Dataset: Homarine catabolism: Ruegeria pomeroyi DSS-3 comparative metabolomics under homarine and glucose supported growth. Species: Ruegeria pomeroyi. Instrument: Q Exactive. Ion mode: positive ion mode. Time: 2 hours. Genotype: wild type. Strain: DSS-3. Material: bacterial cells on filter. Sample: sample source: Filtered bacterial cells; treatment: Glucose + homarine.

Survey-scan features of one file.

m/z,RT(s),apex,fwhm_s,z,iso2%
152.082,240,9.2e4,3,-,-
114.066,240,9.1e4,4,-,-
111.092,240,7.7e4,5,-,-
145.097,240,7.6e4,4,-,-
139.098,240,6.8e4,4,-,-
100.051,240,6.5e4,4,-,-
109.076,240,6.4e4,5,-,-
166.097,240,6.2e4,6,-,-
127.087,240,6.2e4,5,-,-
153.077,240,5.9e4,4,-,-
89.071,240,5.9e4,4,-,-
115.087,240,5.8e4,4,-,-
126.103,240,5.7e4,4,-,-
131.082,240,5.4e4,5,-,-
220.119,240,5.2e4,3,-,-
142.097,240,5.0e4,4,-,-
130.061,240,4.6e4,4,-,-
176.093,240,4.4e4,5,-,-
148.087,240,4.4e4,5,-,-
144.077,240,4.3e4,10,-,-
143.081,240,4.1e4,4,-,-
96.056,240,3.9e4,5,-,-
182.103,240,3.8e4,5,-,-
204.124,240,3.3e4,7,-,-
139.087,240,3.2e4,8,-,-
85.040,240,3.0e4,5,-,-
135.067,240,2.9e4,9,-,-
234.134,240,2.8e4,6,-,-
233.113,240,2.7e4,6,-,-
155.081,240,2.4e4,12,-,-
169.072,240,2.3e4,4,-,-
129.102,240,2.3e4,8,-,-
127.050,240,2.2e4,13,-,-
167.082,240,2.1e4,6,-,-
173.092,240,1.8e4,9,-,-
173.082,240,1.7e4,9,-,-
256.263,241,4.2e4,205,-,-
128.107,242,3.2e4,61,-,-
137.046,243,3.5e4,28,-,-
469.938,243,1.8e4,140,-,-
336.311,243,1.7e4,20,-,-
194.067,244,1.9e5,19,1,-
60.065,244,1.4e5,5,-,-
139.050,244,3.0e4,47,-,-
396.916,244,2.3e4,140,-,-
101.079,244,1.6e4,90,-,-
122.071,245,1.5e5,4,-,-
110.072,245,1.4e5,4,-,-
140.082,245,1.3e5,4,-,-
136.087,245,6.3e4,5,-,-
154.098,245,5.1e4,5,-,-
108.056,245,2.2e4,7,-,-
216.049,246,1.7e4,17,-,-
150.112,248,7.1e4,8,-,-
296.045,248,1.6e4,27,-,-
228.232,249,9.7e4,50,1,-
146.081,249,3.5e4,46,-,-
132.045,249,2.7e4,8,-,-
180.121,250,1.1e5,8,-,-
230.248,250,1.0e5,33,1,-
161.128,250,8.9e4,8,-,-
132.078,250,4.9e4,7,-,-
163.094,250,3.4e4,9,-,-
136.106,250,2.4e4,7,-,-
182.134,251,3.1e4,9,-,-
150.088,251,2.5e4,9,-,-
391.960,251,2.3e4,47,-,-
186.185,251,2.3e4,29,-,-
163.117,251,2.3e4,8,-,-
150.077,252,9.5e4,21,-,-
258.279,252,2.3e4,74,-,-
174.112,252,1.6e4,41,-,-
106.087,253,1.0e5,13,-,-
278.903,255,2.8e4,58,-,-
142.117,255,1.6e4,93,-,-
174.185,256,1.7e4,40,-,-
538.163,257,1.6e4,98,-,-
85.077,258,1.4e5,5,-,-
222.149,258,2.2e4,84,-,-
110.072,259,1.9e5,4,-,-
122.071,259,1.7e5,4,-,-
124.087,259,1.5e5,4,-,-
84.056,259,1.3e5,4,-,-
145.097,259,1.2e5,4,-,-
126.066,259,1.2e5,4,-,-
151.097,259,1.1e5,4,-,-
102.067,259,1.1e5,4,-,-
154.097,259,1.0e5,7,-,-
117.066,259,9.4e4,4,-,-
114.066,259,9.1e4,4,-,-
170.092,259,8.8e4,4,-,-
89.071,259,8.7e4,4,-,-
156.077,259,7.7e4,6,-,-
128.082,259,7.6e4,4,-,-
152.082,259,6.6e4,5,-,-
87.092,259,6.6e4,5,-,-
131.082,259,6.4e4,6,-,-
115.087,259,6.2e4,5,-,-
99.067,259,6.1e4,6,-,-
169.108,259,5.7e4,7,-,-
153.077,259,5.2e4,4,-,-
144.077,259,4.9e4,5,-,-
100.051,259,4.9e4,5,-,-
108.056,259,4.8e4,7,-,-
126.103,259,4.0e4,4,-,-
150.103,259,3.9e4,3,-,-
142.097,259,3.6e4,6,-,-
176.092,259,3.6e4,6,-,-
148.087,259,2.0e4,10,-,-
100.087,259,1.9e4,13,-,-
139.050,260,3.0e4,44,-,-
148.095,263,1.8e4,85,-,-
355.368,263,1.7e4,75,-,-
128.071,264,3.5e4,123,-,-
160.133,264,2.0e4,37,-,-
335.157,264,1.7e4,35,-,-
218.936,265,1.6e4,32,-,-
382.149,266,1.8e4,42,-,-
133.063,269,2.7e4,43,-,-
278.202,269,2.0e4,23,-,-
367.094,269,1.8e4,80,-,-
212.164,269,1.7e4,9,-,-
86.061,270,1.8e5,11,-,-
103.087,270,7.8e4,7,-,-
397.269,270,1.9e4,58,-,-
405.135,272,6.6e4,42,-,-
84.064,273,1.3e5,47,-,-
377.145,273,4.0e4,41,-,-
97.076,275,1.7e5,7,-,-
140.082,275,1.6e5,4,-,-
110.072,275,1.3e5,7,-,-
122.071,275,1.2e5,4,-,-
137.082,275,1.1e5,6,-,-
115.087,275,8.8e4,9,-,-
117.066,275,8.5e4,4,-,-
154.097,275,6.9e4,5,-,-
145.097,275,6.5e4,4,-,-
84.056,275,6.2e4,4,-,-
170.092,275,6.1e4,6,-,-
136.087,275,6.1e4,4,-,-
128.082,275,5.0e4,8,-,-
156.077,275,4.4e4,6,-,-
152.082,275,4.4e4,7,-,-
131.082,275,4.1e4,7,-,-
142.097,275,4.0e4,6,-,-
144.077,275,3.4e4,9,-,-
150.103,275,3.2e4,12,-,-
168.077,275,2.1e4,6,-,-
100.087,275,2.0e4,12,-,-
257.150,275,1.7e4,20,-,-
129.102,275,1.6e4,25,-,-
111.081,276,1.7e4,49,-,-
142.086,278,1.9e4,82,-,-
188.128,279,1.6e4,108,-,-
148.993,280,2.3e4,32,-,-
123.941,281,2.1e4,29,-,-
319.054,283,4.1e4,35,-,-
192.944,284,2.0e4,15,-,-
139.123,286,4.4e4,260,-,-
140.082,287,1.2e5,4,-,-
145.097,287,5.0e4,4,-,-
127.074,287,5.0e4,6,-,-
154.097,287,3.9e4,6,-,-
156.077,287,3.5e4,6,-,-
152.082,287,3.3e4,7,-,-
69.045,287,2.9e4,9,-,-
139.096,287,2.6e4,8,-,-
112.062,288,3.1e4,34,-,-
212.078,289,8.3e4,23,-,-
135.096,289,5.9e4,15,-,-
182.108,289,2.1e4,36,-,-
133.084,289,1.9e4,26,-,-
404.032,289,1.9e4,24,-,-
610.183,289,1.7e4,61,-,-
108.964,289,1.6e4,30,-,-
181.102,290,1.3e5,34,-,-
170.060,290,3.8e4,21,-,-
107.967,291,8.2e4,32,-,-
134.090,291,3.1e4,34,-,-
244.191,291,1.8e4,13,-,-
273.089,292,1.2e5,31,1,-
394.352,292,2.1e4,47,-,-
162.076,293,5.7e4,54,-,-
269.101,293,3.6e4,26,-,-
145.142,293,2.4e4,26,-,-
226.068,293,2.0e4,33,-,-
152.071,294,1.2e5,31,-,-
167.084,295,4.1e4,43,-,-
367.332,295,1.9e4,185,-,-
170.092,297,2.8e4,7,-,-
106.087,298,1.0e5,52,-,-
85.051,298,3.2e4,25,-,-
180.096,298,1.8e4,42,-,-
270.109,301,3.3e4,28,-,-
245.088,301,2.3e4,14,-,-
257.113,301,2.3e4,29,-,-
121.089,301,1.7e4,107,-,-
97.084,302,2.3e4,23,-,-
135.097,303,4.7e4,22,-,-
192.051,303,3.0e4,51,-,-
165.074,304,2.0e4,31,-,-
141.047,305,2.6e4,47,-,-
67.030,305,1.9e4,36,-,-
119.035,306,2.0e4,26,-,-
133.064,307,2.7e4,40,-,-
89.060,307,1.8e4,41,-,-
214.033,307,1.6e4,37,-,-
120.102,309,1.7e4,12,-,-
137.059,310,5.9e4,23,-,-
139.050,311,2.8e4,22,-,-
170.081,312,1.7e4,25,-,-
139.097,320,2.6e4,8,-,-
107.050,321,1.9e4,29,-,-
154.097,322,2.8e4,5,-,-
136.087,322,2.2e4,17,-,-
152.082,322,2.2e4,12,-,-
156.077,322,2.0e4,27,-,-
538.163,324,1.8e4,15,-,-
187.144,325,1.7e4,90,-,-
284.295,325,1.7e4,49,-,-
143.082,326,2.6e4,9,-,-
397.269,326,2.4e4,19,-,-
139.098,327,6.4e4,7,-,-
167.107,327,1.7e4,192,-,-
86.061,329,1.9e5,61,-,-
95.024,330,1.6e5,29,-,-
148.095,330,1.8e4,46,-,-
98.090,332,2.4e4,5,-,-
262.124,332,2.1e4,34,-,-
282.191,332,1.9e4,34,-,-
188.128,332,1.7e4,48,-,-
167.090,333,1.9e5,32,-,-
186.222,333,2.0e4,100,-,-
182.102,333,1.9e4,43,-,-
185.128,334,2.0e4,77,-,-
80.948,334,1.9e4,43,-,-
250.178,334,1.7e4,52,-,-
141.147,334,1.7e4,10,-,-
226.800,335,2.1e4,7,-,-
213.147,335,1.8e4,87,-,-
97.084,336,1.6e5,7,-,-
110.060,336,3.9e4,40,-,-
202.217,336,1.9e4,84,-,-
330.264,336,1.7e4,27,-,-
132.056,336,1.7e4,9,-,-
335.157,336,1.7e4,35,-,-
244.063,337,3.4e4,22,-,-
302.147,337,2.1e4,11,-,-
114.055,337,2.0e4,44,-,-
139.098,338,1.0e5,10,-,-
182.048,338,2.4e4,29,-,-
334.310,338,2.2e4,11,-,-
278.211,338,2.0e4,12,-,-
237.196,338,1.7e4,36,-,-
121.084,339,1.3e5,30,-,-
103.055,339,1.2e5,31,-,-
133.064,339,2.8e4,20,-,-
151.123,339,2.6e4,7,-,-
167.154,339,1.9e4,98,-,-
148.097,340,4.5e4,13,-,-
140.959,340,3.0e4,25,-,-
145.985,340,2.8e4,82,-,-
84.058,340,2.8e4,36,-,-
162.009,340,1.9e4,32,-,-
212.144,341,8.5e4,6,-,-
104.037,341,5.0e4,16,-,-
127.125,341,4.4e4,21,-,-
420.332,342,4.2e4,9,-,-
400.244,342,3.4e4,32,-,-
65.027,342,2.9e4,15,-,-
164.136,342,2.7e4,25,-,-
199.180,342,2.4e4,25,-,-
537.166,343,2.8e4,43,-,-
140.011,343,2.7e4,6,-,-
211.169,344,2.6e4,48,-,-
173.130,345,4.0e4,16,-,-
210.050,345,3.8e4,27,-,-
340.267,345,2.6e4,19,-,-
140.143,345,8.8e4,32,-,-
198.128,345,4.8e4,19,-,-
113.108,345,3.4e4,22,-,-
136.076,345,3.3e4,18,-,-
216.066,345,2.7e4,4,-,-
336.326,347,5.5e4,54,-,-
105.043,347,4.6e4,14,-,-
88.113,347,3.1e4,20,-,-
207.113,347,3.1e4,21,-,-
105.070,347,1.9e4,17,-,-
128.131,347,1.5e5,38,1,-
90.055,347,6.2e4,16,-,-
123.081,347,3.8e4,9,-,-
175.140,347,3.7e4,18,-,-
405.199,347,3.0e4,14,-,-
60.058,348,9.8e4,111,-,-
166.072,348,9.4e4,22,-,-
152.047,348,4.6e4,91,-,-
151.131,348,4.5e4,36,-,-
139.050,348,3.8e4,30,-,-
552.870,348,2.3e4,6,-,-
125.071,349,1.3e5,22,-,-
175.123,349,9.6e4,214,-,-
132.102,349,5.6e4,18,-,-
329.280,349,3.5e4,16,-,-
115.123,349,2.3e4,17,-,-
88.076,350,1.8e5,59,-,-
84.064,350,1.7e5,113,-,-
140.082,350,1.3e5,9,-,-
124.087,350,1.2e5,6,-,-
96.056,350,1.1e5,13,-,-
122.071,350,1.0e5,11,-,-
126.066,350,9.8e4,4,-,-
113.071,350,9.5e4,6,-,-
107.061,350,9.4e4,12,-,-
114.066,350,8.2e4,8,-,-
151.097,350,7.8e4,9,-,-
111.092,350,7.3e4,9,-,-
138.066,350,6.5e4,10,-,-
109.076,350,6.4e4,9,-,-
85.051,350,5.6e4,9,-,-
117.066,350,5.4e4,7,-,-
97.051,350,4.3e4,6,-,-
133.076,350,4.1e4,25,-,-
70.066,351,1.6e5,9,-,-
80.050,351,1.1e5,10,-,-
120.056,351,9.0e4,9,-,-
84.056,351,8.2e4,11,-,-
69.045,351,5.4e4,6,-,-
113.046,351,5.3e4,7,-,-
86.097,351,4.7e4,6,-,-
149.060,351,3.9e4,26,-,-
137.107,352,5.9e4,15,-,-
313.176,352,5.1e4,43,-,-
145.097,352,4.6e4,22,-,-
396.394,352,4.4e4,22,-,-
256.165,353,4.4e4,64,-,-
259.148,353,4.2e4,10,-,-
79.042,353,2.5e4,8,-,-
112.112,354,3.3e4,21,-,-
290.269,355,6.1e4,95,-,-
320.096,355,4.6e4,14,-,-
67.042,355,3.6e4,31,-,-
339.264,356,8.5e4,242,-,-
343.295,356,7.5e4,25,-,-
105.045,356,7.2e4,8,-,-
315.300,356,7.2e4,30,-,-
141.510,357,8.7e4,24,-,-
198.185,357,5.9e4,21,-,-
66.035,357,4.4e4,16,-,-
116.071,357,4.1e4,11,-,-
140.639,358,9.3e4,26,-,-
152.057,359,1.1e5,22,-,-
98.985,359,4.8e4,9,-,-
339.345,360,1.1e5,11,-,-
119.069,360,8.0e4,19,-,-
141.105,361,1.1e5,20,-,-
93.041,361,8.0e4,65,-,-
80.050,361,7.7e4,19,-,-
120.067,361,4.8e4,13,-,-
157.170,361,4.8e4,39,-,-
119.061,362,1.6e5,22,-,-
96.045,362,1.3e5,28,-,-
226.794,362,6.3e4,27,-,-
106.053,362,5.8e4,63,-,-
82.053,362,5.5e4,263,-,-
138.091,362,1.5e5,63,-,-
163.056,363,1.5e5,19,-,-
91.030,363,1.3e5,244,-,-
313.143,363,6.1e4,44,-,-
201.137,364,1.1e5,24,-,-
492.324,364,1.1e5,24,-,-
78.034,364,7.0e4,27,-,-
161.096,365,7.2e4,304,-,-
274.274,365,6.4e4,151,-,-
226.159,365,5.4e4,38,-,-
123.092,366,1.5e5,330,-,-
220.133,366,8.7e4,79,-,-
226.180,366,6.9e4,9,-,-
198.149,366,5.1e4,116,-,-
118.123,366,5.0e4,20,-,-
96.056,366,3.4e4,7,-,-
141.000,367,1.0e5,22,-,-
125.107,367,7.0e4,92,-,-
123.911,367,3.8e4,18,-,-
144.084,368,1.9e5,26,-,-
96.077,368,6.6e4,26,-,-
157.170,368,5.1e4,14,-,-
298.114,369,1.1e5,33,-,-
98.088,369,7.9e4,26,-,-
93.045,369,5.3e4,10,-,-
320.096,369,4.7e4,9,-,-
151.131,369,4.5e4,12,-,-
241.155,370,1.1e5,285,-,-
141.162,370,8.1e4,4,-,-
384.358,370,5.2e4,40,-,-
116.107,371,7.0e4,16,-,-
277.095,371,5.5e4,36,-,-
313.175,371,4.6e4,13,-,-
391.960,371,3.2e4,13,-,-
158.118,372,1.0e5,21,-,-
424.363,373,3.5e4,6,-,-
